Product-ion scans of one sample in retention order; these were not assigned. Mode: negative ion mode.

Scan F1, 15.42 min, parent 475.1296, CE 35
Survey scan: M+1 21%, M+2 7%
324.0577 2
369.0336 2
371.0297 19
377.4209 2
384.8646 3
387.1156 3
395.0702 9
413.0063 11
430.8448 4
431.8495 2
457.0771 100

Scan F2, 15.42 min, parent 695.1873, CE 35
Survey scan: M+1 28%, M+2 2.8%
495.1741 19
502.9681 100
520.7294 21
555.5531 17
630.8871 42
677.1178 52

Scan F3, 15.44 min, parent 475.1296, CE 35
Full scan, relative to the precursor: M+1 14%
133.1273 2
340.9599 12
343.2633 3
368.8127 3
371.0032 26
385.0006 17
394.7358 5
412.2113 5
413.1063 21
431.0017 11
456.1220 4
457.0136 100

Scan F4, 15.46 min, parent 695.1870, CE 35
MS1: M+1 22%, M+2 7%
429.1680 82
459.1463 26
467.3000 45
483.4548 15
485.5173 100
490.4760 29
502.0466 22
502.9139 19
505.0130 10
615.1989 19
632.0296 15
674.6387 12

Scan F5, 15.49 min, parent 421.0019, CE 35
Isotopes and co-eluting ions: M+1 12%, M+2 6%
130.9212 2
174.1042 3
190.9944 100
192.0525 89
404.1134 4

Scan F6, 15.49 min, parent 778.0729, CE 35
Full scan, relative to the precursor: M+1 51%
391.8804 5
435.9895 79
586.2175 100
734.0677 32

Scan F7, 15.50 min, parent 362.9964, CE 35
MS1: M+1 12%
110.9956 4
190.9861 100

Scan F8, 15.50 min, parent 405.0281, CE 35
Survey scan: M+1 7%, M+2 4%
232.9916 20
275.0849 10
285.1309 5
303.0286 100
389.0620 64

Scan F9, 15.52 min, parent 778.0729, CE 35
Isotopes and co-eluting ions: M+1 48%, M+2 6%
418.4316 5
436.0059 32
586.1724 100
630.3456 27
742.7552 24

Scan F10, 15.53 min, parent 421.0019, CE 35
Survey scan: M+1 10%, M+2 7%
190.9848 100
192.0762 96
318.0124 2
403.9514 8

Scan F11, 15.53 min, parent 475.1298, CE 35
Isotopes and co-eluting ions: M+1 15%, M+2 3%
190.9319 8
253.7896 4
282.3042 8
297.9113 6
313.1496 4
326.0098 5
330.1247 4
341.9885 15
354.3698 4
371.9211 12
378.1103 27
386.0614 5
389.2007 53
414.1419 18
430.1944 3
431.1633 8
432.0108 34
457.9056 100

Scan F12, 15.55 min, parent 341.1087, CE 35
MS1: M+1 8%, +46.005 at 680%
100.9543 8
112.8701 15
119.0005 16
124.8557 3
131.0274 6
142.9682 17
148.8248 3
160.9738 23
178.9993 100
251.1227 2
281.0928 3
297.1407 3

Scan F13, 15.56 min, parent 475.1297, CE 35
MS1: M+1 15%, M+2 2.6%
238.1198 13
270.0380 4
282.0019 11
284.1085 11
297.8356 6
309.6855 4
339.9980 23
341.9243 100
360.9406 9
372.3294 35
377.9295 7
386.3293 12
389.2046 20
414.2823 21
431.9157 14
439.9613 5
445.4020 12
457.9303 98

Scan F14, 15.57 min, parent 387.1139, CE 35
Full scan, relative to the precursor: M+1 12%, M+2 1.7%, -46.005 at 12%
341.3426 11
342.2445 100

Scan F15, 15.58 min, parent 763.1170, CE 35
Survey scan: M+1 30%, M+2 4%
421.9418 31
571.1637 40
572.2702 14
601.4249 100

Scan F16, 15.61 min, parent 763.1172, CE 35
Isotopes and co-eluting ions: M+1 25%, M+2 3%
426.4885 90
496.8213 38
527.7812 38
573.9899 100

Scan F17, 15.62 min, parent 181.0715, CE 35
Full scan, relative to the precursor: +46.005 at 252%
58.9695 5
70.9851 6
72.9645 2
85.0284 3
88.9387 32
100.9259 36
112.9533 11
115.0008 6
118.9305 32
130.9655 12
142.9605 9
148.9845 12
160.9450 7
163.0019 100

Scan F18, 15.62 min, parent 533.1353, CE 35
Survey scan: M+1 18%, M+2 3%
291.2491 4
323.1917 5
329.0278 14
332.9925 3
341.8906 11
343.0179 72
401.0473 83
436.9379 100
460.6675 6
491.0907 8

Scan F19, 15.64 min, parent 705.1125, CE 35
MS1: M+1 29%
511.9575 4
513.0386 100
571.0591 3
660.7414 3
686.4914 12
687.2180 6

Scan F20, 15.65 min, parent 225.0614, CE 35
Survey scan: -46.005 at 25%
179.0974 100

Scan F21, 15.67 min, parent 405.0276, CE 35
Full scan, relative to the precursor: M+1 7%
191.0360 100
197.0531 2
256.9378 2
301.0983 16
387.0411 22

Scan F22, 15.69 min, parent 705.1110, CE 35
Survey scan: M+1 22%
222.9790 4
259.2657 2
345.1871 3
362.9863 24
379.1056 8
408.7462 6
456.9705 4
457.9525 4
511.8044 19
512.9091 100
569.1078 11
615.2410 10
616.7748 8
625.0030 11
660.1994 7
686.5520 16

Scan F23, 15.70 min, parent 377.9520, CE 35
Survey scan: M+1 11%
199.9356 4
215.0517 2
243.9832 78
271.9885 100
274.0413 19
287.9771 13
316.0690 4
318.0645 6
333.8896 65
341.2078 33
342.2227 11
359.9271 23

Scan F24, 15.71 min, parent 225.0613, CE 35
127.9404 10
137.0613 3
152.8666 3
179.0365 100
181.0918 3
206.8366 3
209.9472 2

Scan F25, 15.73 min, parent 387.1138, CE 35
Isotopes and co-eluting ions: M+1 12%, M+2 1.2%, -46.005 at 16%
341.1432 100

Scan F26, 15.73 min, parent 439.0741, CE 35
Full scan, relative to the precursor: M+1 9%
191.0667 7
228.7371 5
259.0846 3
277.1596 12
305.0379 100
306.9786 4
309.2331 3
315.0132 3
317.1057 14
333.9647 3
335.0748 40
341.4207 5
349.0813 4
377.0136 4
395.0339 2
421.0841 19

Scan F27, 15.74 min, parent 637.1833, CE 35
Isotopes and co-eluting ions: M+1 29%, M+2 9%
295.2095 7
358.9379 9
414.1893 3
428.0933 4
443.8930 2
445.0621 100
503.0627 29
590.5253 8
594.0447 7
619.0908 7

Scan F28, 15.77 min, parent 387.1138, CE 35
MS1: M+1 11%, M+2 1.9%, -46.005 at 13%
341.1608 100

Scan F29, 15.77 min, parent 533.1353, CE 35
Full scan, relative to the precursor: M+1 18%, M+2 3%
373.6910 63
399.0439 100
429.1790 14
461.7828 77
471.4810 29
489.0746 26
514.9803 83

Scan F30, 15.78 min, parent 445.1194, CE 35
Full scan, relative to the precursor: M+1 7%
310.9406 15
311.8991 2
312.9614 12
321.3565 3
341.0699 40
346.9529 6
348.8641 4
355.1574 15
356.7889 5
381.1960 3
400.9568 9
427.0175 100

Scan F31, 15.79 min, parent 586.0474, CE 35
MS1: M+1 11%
191.0490 7
199.9274 27
230.1043 6
303.9015 100
334.0491 12
395.4313 18
396.2064 88
405.9105 39
412.2017 9
424.0460 32
452.0334 100
481.5425 7
482.1819 85
496.2189 8
498.2149 35
539.8712 7
542.1697 24
568.1308 30

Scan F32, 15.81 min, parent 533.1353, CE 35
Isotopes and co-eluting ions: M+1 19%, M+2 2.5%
262.8084 71
330.0187 16
342.2290 22
387.1245 15
399.0303 31
443.0590 100

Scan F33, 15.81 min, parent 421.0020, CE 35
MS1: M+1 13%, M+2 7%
191.0403 100
317.1050 2
403.1643 2

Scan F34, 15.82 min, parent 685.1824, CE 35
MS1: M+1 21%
216.9102 2
241.2200 3
303.0602 3
321.0195 7
343.0155 33
345.0602 5
479.2814 3
521.1768 28
539.2979 6
581.1691 21
625.2526 26
667.2820 100

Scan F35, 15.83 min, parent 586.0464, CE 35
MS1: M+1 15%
190.9672 8
199.8514 44
286.0294 6
304.0243 80
316.1317 7
334.2025 12
396.1735 67
404.7885 4
406.1318 54
412.1823 13
424.0814 62
452.1205 100
482.1335 86
488.1690 5
495.9894 17
498.0812 31
542.0696 15
568.2573 62

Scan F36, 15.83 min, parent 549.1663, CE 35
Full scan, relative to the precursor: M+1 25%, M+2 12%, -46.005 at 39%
231.0591 5
247.1543 7
318.7581 7
323.1747 35
415.2363 9
441.9911 9
445.0792 4
503.3401 100
531.0952 13

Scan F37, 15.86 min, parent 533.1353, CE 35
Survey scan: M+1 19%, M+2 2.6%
328.9374 8
341.8431 99
368.7526 8
400.1807 51
436.2653 100
444.2405 38
446.5311 13
448.5220 6
470.0313 13
477.9745 38

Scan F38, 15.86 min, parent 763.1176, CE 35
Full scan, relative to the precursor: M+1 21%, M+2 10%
296.2390 11
420.8578 100
450.8630 10
571.1761 8
629.4462 5

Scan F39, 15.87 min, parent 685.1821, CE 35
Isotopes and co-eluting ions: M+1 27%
299.0654 5
303.0024 3
320.9893 4
342.8727 32
344.9213 5
362.7791 3
497.2952 4
521.1179 16
538.9875 17
581.2344 14
587.1521 3
625.2410 30
667.1539 100
667.7863 2

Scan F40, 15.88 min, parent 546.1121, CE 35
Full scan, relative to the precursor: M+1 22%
191.1494 58
204.2241 100
371.1580 17
411.6873 27
413.9220 40
448.9262 29
457.9281 13
458.7278 42
502.0991 80
528.0867 69

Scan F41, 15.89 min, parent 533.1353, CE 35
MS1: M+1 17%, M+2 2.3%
173.1342 10
259.0135 7
341.9875 57
352.0922 11
356.3833 32
400.1292 14
424.5076 5
435.9760 100
444.0142 7
488.2924 24
490.1851 12
516.7151 4

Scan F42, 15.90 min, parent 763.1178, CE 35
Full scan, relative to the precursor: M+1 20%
243.2753 39
421.0076 100
506.3016 34
570.3605 55
571.5248 20
617.0432 37
628.8613 13
641.5604 54
719.2690 42

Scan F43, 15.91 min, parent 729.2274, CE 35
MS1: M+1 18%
297.1659 5
368.9924 11
387.0804 100
499.0860 5
519.1485 5
521.0174 6
528.9743 9
537.4063 5
594.5583 9
710.7258 10

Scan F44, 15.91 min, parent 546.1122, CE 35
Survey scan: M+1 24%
316.0362 35
354.3187 46
411.9961 100
445.1069 21
455.6927 24
457.8531 24
460.1696 46
467.7961 35
527.9333 12

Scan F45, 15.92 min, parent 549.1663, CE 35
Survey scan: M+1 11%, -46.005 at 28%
297.1158 5
349.1908 5
397.2148 22
403.2656 25
414.8569 3
420.2065 4
443.1056 10
503.1462 100
513.1227 22
530.8216 12

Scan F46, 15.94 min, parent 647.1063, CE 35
202.8589 18
245.0880 20
263.1722 8
265.0791 11
283.2232 13
305.1201 17
359.0921 12
397.0631 36
415.1691 26
501.3455 6
513.0275 100
514.5324 9
570.3931 5
587.1854 73
604.1183 29
605.4034 67
615.2743 45
630.6044 21

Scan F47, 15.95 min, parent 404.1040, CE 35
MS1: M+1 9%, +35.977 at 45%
191.1666 10
192.0804 64
210.9845 40
213.8278 28
221.1319 12
242.0841 9
248.0632 26
248.9395 23
254.0778 12
270.0329 11
272.1044 53
306.0029 31
316.0178 40
345.2224 14
359.8860 84
361.1750 21
375.2229 28
386.1273 100

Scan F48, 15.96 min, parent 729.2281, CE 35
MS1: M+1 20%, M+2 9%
275.2529 8
282.9652 14
296.9411 4
369.0237 7
387.0294 100
442.2563 8
455.0727 2
580.5477 6
595.0089 14
639.2671 6
664.9981 2
711.9612 18

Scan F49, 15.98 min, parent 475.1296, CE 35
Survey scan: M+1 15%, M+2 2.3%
133.0600 58
191.2090 35
252.9041 9
284.2841 9
296.7477 16
313.0988 7
323.7442 7
329.0369 29
340.2274 7
340.8463 26
371.1501 43
379.1667 6
385.2616 41
386.9486 6
413.1330 9
431.0053 35
455.3925 10
456.9514 100

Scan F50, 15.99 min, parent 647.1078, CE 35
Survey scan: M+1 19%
265.2475 15
277.2576 3
305.0787 29
397.4162 5
415.1771 4
512.9813 100
529.6238 17
531.0353 12
543.4564 21
567.1172 5
568.3138 29
573.3766 6
581.2464 13
586.2126 15
587.0813 19
605.3361 9
615.2148 60
629.4743 5

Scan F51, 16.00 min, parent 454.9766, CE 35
293.0494 7
303.9940 3
306.0674 2
321.0265 100
383.1881 45
409.4742 9
411.1826 5
417.3138 2

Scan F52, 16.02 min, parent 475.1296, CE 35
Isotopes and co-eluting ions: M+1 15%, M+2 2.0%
132.9494 100
135.0716 3
296.7908 12
327.0338 8
329.1299 15
330.0489 8
341.0110 22
369.0323 5
385.2393 30
395.0777 13
401.4036 7
413.3447 23
414.9933 6
428.7330 7
431.1804 9
439.2520 4
454.7171 3
456.9716 76

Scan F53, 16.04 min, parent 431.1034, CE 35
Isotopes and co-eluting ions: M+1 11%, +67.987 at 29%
132.8751 19
191.2182 41
238.9996 50
258.9832 37
284.9735 24
288.8153 19
305.1945 10
326.9688 4
332.9487 33
341.1670 100
342.7305 19
360.1276 8
371.0169 7
385.1839 17
386.9400 46
391.2031 17
410.9995 18
413.1842 26

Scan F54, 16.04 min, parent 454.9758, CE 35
321.0503 100
325.0920 2
332.2621 2
383.1624 19
409.0154 6

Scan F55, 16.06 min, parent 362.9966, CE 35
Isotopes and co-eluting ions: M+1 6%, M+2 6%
110.9736 4
191.0002 100
259.0165 2

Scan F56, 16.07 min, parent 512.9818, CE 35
171.0738 15
190.8676 8
220.9215 8
290.8270 5
333.2643 2
341.0688 100
344.3152 14
357.0181 8
379.1525 18
413.2434 9
426.2327 6
467.1030 7
469.1680 13
496.2511 6

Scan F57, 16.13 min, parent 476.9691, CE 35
134.0460 3
191.1880 4
305.0367 100
341.7104 4
342.9900 40
361.2386 2
373.0602 5
385.2922 3
389.4201 6
397.3064 6
414.8914 4
432.9986 6
458.1238 3
458.8423 5

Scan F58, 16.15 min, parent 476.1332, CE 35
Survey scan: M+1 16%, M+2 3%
191.1097 8
282.0083 8
297.2181 5
299.1147 13
325.3260 3
341.9655 100
371.3392 31
377.9499 46
385.8224 14
389.3767 18
396.0294 8
415.1918 6
416.3091 3
430.0075 6
432.1312 44
458.1136 18

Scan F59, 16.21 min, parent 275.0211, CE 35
114.9870 6
133.0005 13
158.9279 100
191.0475 2
233.0659 3
257.1227 10

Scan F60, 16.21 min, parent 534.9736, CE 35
290.9345 2
323.0744 33
325.0023 7
355.6649 5
399.8477 9
401.0135 100
437.0613 11
445.1158 7
473.3522 4
489.9504 14
515.5986 11

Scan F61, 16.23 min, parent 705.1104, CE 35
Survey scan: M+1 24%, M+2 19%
199.0694 16
345.1741 13
355.9929 8
363.0187 100
505.2194 11
513.0670 78
558.6630 26
570.8669 13
571.5514 50
660.1140 7

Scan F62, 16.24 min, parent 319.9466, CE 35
205.0211 5
246.9170 5
261.0179 100
275.9893 6
277.0390 11
302.3641 3
303.0608 11

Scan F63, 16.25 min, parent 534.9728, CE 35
238.9234 21
323.1875 23
326.8464 6
341.3302 6
342.9330 13
377.3929 8
401.0829 100
405.0034 4
437.2257 5
452.9869 5
489.1466 5

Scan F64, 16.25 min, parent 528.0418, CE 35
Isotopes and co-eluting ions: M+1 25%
202.1376 4
246.0752 100
257.9294 5
259.9343 3
303.9108 3
305.8039 5
318.1648 10
322.1552 12
348.1522 41
364.8600 3
366.3012 8
377.9847 4
394.1921 13
396.0919 94
412.2830 8
468.2069 5
482.0599 3
484.1213 97

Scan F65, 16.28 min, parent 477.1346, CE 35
135.0323 2
284.8812 3
305.0410 100
343.0338 70
389.0681 7
397.1589 11
414.9662 5
459.2780 3

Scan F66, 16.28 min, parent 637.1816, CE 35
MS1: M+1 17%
359.0214 33
365.2711 41
445.1807 78
503.1449 100
538.9340 8
592.7634 25

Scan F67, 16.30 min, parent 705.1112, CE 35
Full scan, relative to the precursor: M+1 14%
258.8806 7
301.1796 6
303.0459 4
363.0361 100
367.2622 8
511.9062 10
512.9550 57
514.7728 8
571.0062 46
631.2789 12
637.9405 23
661.0593 10
684.9803 9
687.0410 9

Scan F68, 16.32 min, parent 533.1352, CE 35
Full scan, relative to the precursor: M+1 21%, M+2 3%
195.1638 7
336.3693 22
359.0787 28
398.8907 100
417.0714 10
458.3842 31
489.2280 15
493.7145 8
515.1789 64

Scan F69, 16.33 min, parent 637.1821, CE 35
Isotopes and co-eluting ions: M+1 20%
294.7073 30
295.3412 22
302.8065 5
327.0583 20
328.7357 10
426.9902 7
445.1287 20
502.9258 100
523.4069 6

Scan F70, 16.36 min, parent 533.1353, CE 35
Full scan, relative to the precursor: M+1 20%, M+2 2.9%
286.2690 27
397.8700 46
399.0562 28
417.2078 63
429.0218 24
444.8187 13
446.1505 100
449.2393 41
451.4525 12
460.9289 26
489.3047 41
515.1647 74

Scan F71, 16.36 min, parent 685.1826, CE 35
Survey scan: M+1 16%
303.0938 3
321.2175 8
343.0847 42
345.0972 10
363.1759 6
521.2152 18
539.0651 10
581.1283 16
625.3491 28
642.9374 5
667.1771 100

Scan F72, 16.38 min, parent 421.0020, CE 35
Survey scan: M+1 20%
172.8241 3
190.9424 100
285.0654 2
287.0172 10
316.9579 4
403.0348 4

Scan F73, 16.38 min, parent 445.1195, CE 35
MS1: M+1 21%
237.1878 5
273.0367 20
311.0681 11
312.2457 13
313.0198 5
316.1461 4
330.2213 5
341.1137 28
349.1905 4
355.1052 22
367.0638 2
381.0869 13
398.8810 5
401.1241 3
409.0854 3
426.9829 100

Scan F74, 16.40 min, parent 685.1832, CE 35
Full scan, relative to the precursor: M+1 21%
321.1221 11
342.9157 52
345.1177 9
363.0827 4
478.9904 6
497.4235 5
521.2068 24
539.1423 7
581.3306 16
625.2164 52
667.1917 100

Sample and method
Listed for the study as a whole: Petroselinum crispum, blank sample
Acquired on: LTQ-FT (Thermo Fisher Scientific)
Sample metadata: organism: Petroselinum crispum; treatment: cultivation shelf grown; tissue: root; cultivar: Paramount
Study: LC-MS analysis of parsley
Repository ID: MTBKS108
